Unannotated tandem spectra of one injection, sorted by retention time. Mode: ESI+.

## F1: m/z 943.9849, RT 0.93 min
No.,m/z,Rel. Int. (%)
1,147.004,18
2,305.241,24
3,339.189,20
4,353.221,21
5,463.849,23
6,510.743,17
7,537.133,16
8,656.647,27
9,678.026,30
10,715.797,18
11,727.131,34
12,737.862,12
13,759.131,33
14,761.760,21
15,839.025,19
16,844.922,8
17,848.797,23
18,863.408,18
19,888.841,22
20,922.014,14
21,930.561,33
22,943.993,100

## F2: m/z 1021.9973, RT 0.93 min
No.,m/z,Rel. Int. (%)
1,64.031,40
2,473.081,40
3,526.494,26
4,528.501,32
5,560.913,33
6,581.827,24
7,653.168,34
8,786.632,23
9,788.033,29
10,838.615,39
11,880.565,4
12,943.991,100
13,944.426,8
14,944.972,26
15,949.025,10
16,997.222,16

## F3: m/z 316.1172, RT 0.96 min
No.,m/z,Rel. Int. (%)
1,102.096,52
2,105.066,47
3,120.090,51
4,133.062,53
5,141.028,49
6,146.062,47
7,152.944,49
8,154.016,100
9,154.065,40
10,162.003,43
11,187.035,54
12,196.083,69
13,197.032,46
14,197.088,48
15,205.072,41
16,216.029,40
17,257.060,59
18,258.857,44
19,259.084,48
20,260.056,66
21,262.053,45
22,316.116,96

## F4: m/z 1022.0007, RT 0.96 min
No.,m/z,Rel. Int. (%)
1,250.185,41
2,393.947,26
3,613.659,13
4,619.739,33
5,624.679,27
6,778.192,21
7,791.899,16
8,794.562,16
9,821.162,30
10,828.696,29
11,843.996,25
12,865.867,30
13,879.207,23
14,932.238,19
15,943.857,23
16,943.924,24
17,943.993,100
18,944.989,41
19,945.589,9
20,981.278,22
21,1020.169,19
22,1022.014,27

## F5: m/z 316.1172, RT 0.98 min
No.,m/z,Rel. Int. (%)
1,104.131,55
2,105.043,47
3,110.925,33
4,116.005,43
5,120.083,34
6,138.089,38
7,146.077,36
8,154.016,39
9,155.061,32
10,166.033,40
11,168.075,36
12,181.933,40
13,196.079,62
14,197.100,44
15,231.049,47
16,260.059,100
17,261.058,32
18,262.051,75
19,263.072,47
20,264.915,33
21,268.905,33
22,286.065,39

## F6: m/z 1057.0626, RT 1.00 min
No.,m/z,Rel. Int. (%)
1,100.999,27
2,136.070,82
3,136.095,25
4,578.724,40
5,626.042,19
6,641.117,24
7,657.530,24
8,677.969,26
9,746.788,20
10,787.625,16
11,822.582,24
12,862.712,14
13,883.632,15
14,922.026,26
15,936.807,22
16,943.995,100
17,944.986,48
18,946.016,53
19,947.027,19
20,949.209,22
21,1039.901,16
22,1039.953,23

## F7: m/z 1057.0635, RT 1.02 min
No.,m/z,Rel. Int. (%)
1,81.939,36
2,136.072,97
3,137.069,26
4,158.962,36
5,600.843,24
6,620.774,25
7,658.714,25
8,788.156,38
9,789.973,25
10,840.103,30
11,846.965,27
12,877.590,24
13,943.984,100
14,944.113,27
15,944.487,42
16,944.957,25
17,945.013,48
18,945.992,48
19,946.090,30
20,946.996,25
21,1008.966,27
22,1021.924,28

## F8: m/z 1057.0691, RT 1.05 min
No.,m/z,Rel. Int. (%)
1,62.943,11
2,63.977,9
3,107.970,10
4,136.068,32
5,154.093,9
6,349.780,10
7,395.402,11
8,472.068,11
9,480.312,11
10,532.021,12
11,629.798,9
12,653.611,9
13,802.368,10
14,836.507,9
15,849.040,10
16,943.986,100
17,944.566,9
18,944.994,35
19,945.980,10
20,965.591,9
21,975.941,10
22,1035.509,10

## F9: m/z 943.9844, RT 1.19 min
No.,m/z,Rel. Int. (%)
1,355.180,13
2,390.257,15
3,395.485,22
4,441.808,29
5,451.479,39
6,512.764,38
7,590.224,17
8,604.698,14
9,622.889,17
10,671.057,15
11,680.692,28
12,717.608,14
13,725.923,34
14,749.629,22
15,802.576,11
16,807.795,27
17,824.690,22
18,860.200,16
19,869.917,19
20,922.164,12
21,941.931,21
22,943.995,100

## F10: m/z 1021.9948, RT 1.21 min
No.,m/z,Rel. Int. (%)
1,133.975,36
2,228.969,17
3,484.749,33
4,760.700,9
5,851.675,28
6,907.505,35
7,908.879,8
8,925.976,19
9,943.991,100
10,944.823,12
11,944.998,40
12,949.025,12

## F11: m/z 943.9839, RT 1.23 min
No.,m/z,Rel. Int. (%)
1,107.970,26
2,135.003,22
3,311.838,29
4,411.238,16
5,480.477,31
6,485.087,26
7,489.485,28
8,520.805,26
9,521.754,19
10,570.993,18
11,572.711,26
12,576.782,32
13,639.883,24
14,648.694,20
15,746.744,22
16,747.876,14
17,808.021,20
18,829.997,23
19,871.186,8
20,880.156,14
21,943.992,100

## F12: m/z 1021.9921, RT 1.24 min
No.,m/z,Rel. Int. (%)
1,101.005,43
2,158.959,21
3,251.111,41
4,321.001,24
5,359.212,33
6,519.960,46
7,543.722,25
8,598.410,25
9,626.740,36
10,645.747,33
11,648.020,24
12,680.651,39
13,700.758,33
14,787.988,37
15,811.856,20
16,822.947,33
17,853.267,21
18,899.972,21
19,921.965,33
20,943.981,100
21,945.004,38
22,983.935,28

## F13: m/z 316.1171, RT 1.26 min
No.,m/z,Rel. Int. (%)
1,68.996,45
2,89.062,39
3,109.100,40
4,114.007,30
5,119.087,38
6,126.006,35
7,135.077,33
8,145.971,51
9,148.085,45
10,154.017,39
11,160.073,41
12,174.076,32
13,176.955,33
14,196.079,30
15,197.074,44
16,213.128,46
17,215.041,40
18,243.040,47
19,260.058,100
20,261.064,35
21,262.051,36
22,297.247,30

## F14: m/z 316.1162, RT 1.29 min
No.,m/z,Rel. Int. (%)
1,107.050,100
2,114.007,34
3,126.009,38
4,129.005,45
5,152.042,56
6,154.017,38
7,156.019,42
8,162.967,40
9,167.029,42
10,180.077,67
11,180.871,39
12,212.927,46
13,215.030,35
14,218.864,41
15,240.878,44
16,244.989,45
17,247.100,35
18,255.880,37
19,260.059,65
20,261.053,42
21,262.053,75
22,316.113,41

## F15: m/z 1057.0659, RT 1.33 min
No.,m/z,Rel. Int. (%)
1,55.036,11
2,86.911,25
3,136.069,21
4,139.082,32
5,379.162,24
6,389.852,21
7,489.383,13
8,588.099,22
9,700.121,15
10,785.018,11
11,796.801,19
12,809.623,15
13,859.318,19
14,922.019,25
15,943.208,16
16,943.985,100
17,944.074,27
18,944.992,19
19,945.153,17
20,945.979,20
21,1021.911,18
22,1027.971,11

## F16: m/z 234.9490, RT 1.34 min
No.,m/z,Rel. Int. (%)
1,113.971,12
2,150.908,46
3,168.923,33
4,168.956,25
5,170.913,28
6,180.914,34
7,196.968,48
8,199.931,40
9,212.951,30
10,216.942,100

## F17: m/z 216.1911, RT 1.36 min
No.,m/z,Rel. Int. (%)
1,101.005,100
2,116.937,43
3,124.119,34
4,136.071,80
5,169.156,35
6,174.975,60
7,176.992,39
8,194.937,43
9,195.950,40

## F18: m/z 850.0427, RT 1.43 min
No.,m/z,Rel. Int. (%)
1,283.927,31
2,460.822,30
3,486.784,12
4,516.891,32
5,583.935,30
6,584.975,36
7,604.688,31
8,630.097,32
9,631.752,28
10,675.992,31
11,680.889,17
12,681.476,6
13,685.394,12
14,687.308,33
15,725.869,32
16,767.968,30
17,806.793,33
18,807.996,100
19,808.983,50
20,846.002,16

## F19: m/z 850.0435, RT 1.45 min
No.,m/z,Rel. Int. (%)
1,107.964,26
2,254.964,20
3,431.948,17
4,451.957,21
5,489.723,22
6,501.001,22
7,501.768,20
8,511.786,18
9,534.746,17
10,544.943,19
11,563.968,23
12,575.654,24
13,581.735,23
14,592.771,19
15,636.956,18
16,638.730,17
17,672.316,21
18,732.658,20
19,765.357,19
20,805.195,21
21,808.002,100
22,808.955,19

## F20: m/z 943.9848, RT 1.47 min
No.,m/z,Rel. Int. (%)
1,132.998,15
2,133.982,20
3,194.115,17
4,438.818,18
5,519.425,28
6,541.816,7
7,546.162,21
8,546.967,22
9,636.268,25
10,660.289,13
11,674.899,13
12,679.374,19
13,698.242,18
14,717.998,18
15,725.843,21
16,770.636,9
17,790.046,22
18,796.279,15
19,809.612,22
20,888.402,20
21,940.570,12
22,943.995,100

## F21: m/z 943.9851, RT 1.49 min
No.,m/z,Rel. Int. (%)
1,44.926,36
2,294.703,18
3,370.975,24
4,387.863,26
5,401.851,24
6,404.474,33
7,412.749,23
8,424.473,29
9,451.486,22
10,464.801,19
11,554.853,15
12,581.145,17
13,586.956,16
14,610.739,17
15,644.994,18
16,654.675,19
17,779.635,25
18,847.932,20
19,888.888,28
20,904.277,18
21,922.050,15
22,943.985,100

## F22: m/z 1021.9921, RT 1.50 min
No.,m/z,Rel. Int. (%)
1,161.024,19
2,474.866,11
3,566.133,32
4,648.676,8
5,664.849,5
6,669.599,18
7,712.483,19
8,785.822,18
9,787.268,16
10,789.973,16
11,812.923,16
12,943.981,100
13,944.988,42

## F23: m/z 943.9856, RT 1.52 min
No.,m/z,Rel. Int. (%)
1,158.962,71
2,209.117,95
3,247.942,35
4,268.899,73
5,286.812,87
6,395.469,53
7,546.794,53
8,632.749,91
9,694.775,100
10,747.158,62
11,782.600,71
12,792.745,84
13,803.982,73
14,885.089,80
15,921.990,42
16,928.371,24
17,936.448,18
18,939.105,27

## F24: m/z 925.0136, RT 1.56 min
No.,m/z,Rel. Int. (%)
1,229.933,3
2,245.931,4
3,250.913,3
4,309.968,4
5,321.930,3
6,322.935,3
7,341.922,4
8,545.936,3
9,563.978,3
10,565.961,5
11,657.978,3
12,677.977,7
13,769.962,4
14,789.992,15
15,790.979,5
16,922.008,100
17,923.012,34
18,925.027,4

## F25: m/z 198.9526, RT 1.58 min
No.,m/z,Rel. Int. (%)
1,122.944,21
2,138.951,100
3,139.950,33
4,146.958,20
5,156.962,48
6,158.959,15
7,159.967,26
8,174.969,21
9,176.963,21
10,186.126,30

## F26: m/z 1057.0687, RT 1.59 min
No.,m/z,Rel. Int. (%)
1,135.836,13
2,136.072,61
3,360.836,16
4,545.143,15
5,557.645,20
6,576.805,14
7,596.444,10
8,654.893,10
9,783.028,15
10,797.745,11
11,825.632,19
12,879.099,12
13,929.722,12
14,943.976,100
15,944.118,11
16,944.974,11
17,945.027,11
18,945.984,19
19,975.890,10
20,996.021,12
21,997.950,11
22,1039.964,10

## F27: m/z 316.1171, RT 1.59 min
No.,m/z,Rel. Int. (%)
1,105.072,40
2,107.047,40
3,110.904,51
4,115.042,58
5,124.081,47
6,127.012,38
7,135.120,47
8,163.111,45
9,176.952,56
10,193.087,44
11,196.033,54
12,196.077,52
13,197.082,38
14,218.943,45
15,230.031,40
16,232.892,44
17,245.042,46
18,256.894,42
19,260.056,100
20,262.059,50
21,300.092,44
22,316.118,50

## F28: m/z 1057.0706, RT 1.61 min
No.,m/z,Rel. Int. (%)
1,136.041,28
2,136.073,100
3,417.851,18
4,610.261,20
5,614.803,19
6,621.057,21
7,635.053,20
8,657.060,18
9,799.984,19
10,834.831,23
11,881.975,16
12,882.573,17
13,925.860,15
14,935.789,16
15,943.987,83
16,944.965,52
17,945.051,16
18,945.960,17
19,965.497,14
20,977.949,16
21,1012.040,22
22,1022.203,23

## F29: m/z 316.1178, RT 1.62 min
No.,m/z,Rel. Int. (%)
1,107.047,98
2,107.085,39
3,114.013,36
4,119.086,40
5,119.924,50
6,121.064,21
7,123.077,35
8,126.015,42
9,135.086,36
10,147.072,30
11,154.017,20
12,182.008,43
13,187.168,25
14,214.038,40
15,219.026,34
16,259.058,30
17,260.057,100
18,260.939,36
19,261.071,30
20,262.056,33
21,272.898,33
22,307.858,23

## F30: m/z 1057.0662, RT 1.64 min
No.,m/z,Rel. Int. (%)
1,107.105,19
2,136.071,75
3,137.083,22
4,154.098,27
5,237.066,22
6,309.239,16
7,370.209,25
8,462.764,14
9,659.705,16
10,694.775,22
11,702.012,15
12,800.840,14
13,879.678,15
14,890.657,16
15,943.976,100
16,944.990,29
17,946.059,25
18,956.464,15
19,985.596,15
20,1011.667,23
21,1040.941,18
22,1051.899,19

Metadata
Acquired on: maXis
Run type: standard
Extract: methanol
Dose: 10 µM
Project: NIH Pharmacologically Active Library
MassIVE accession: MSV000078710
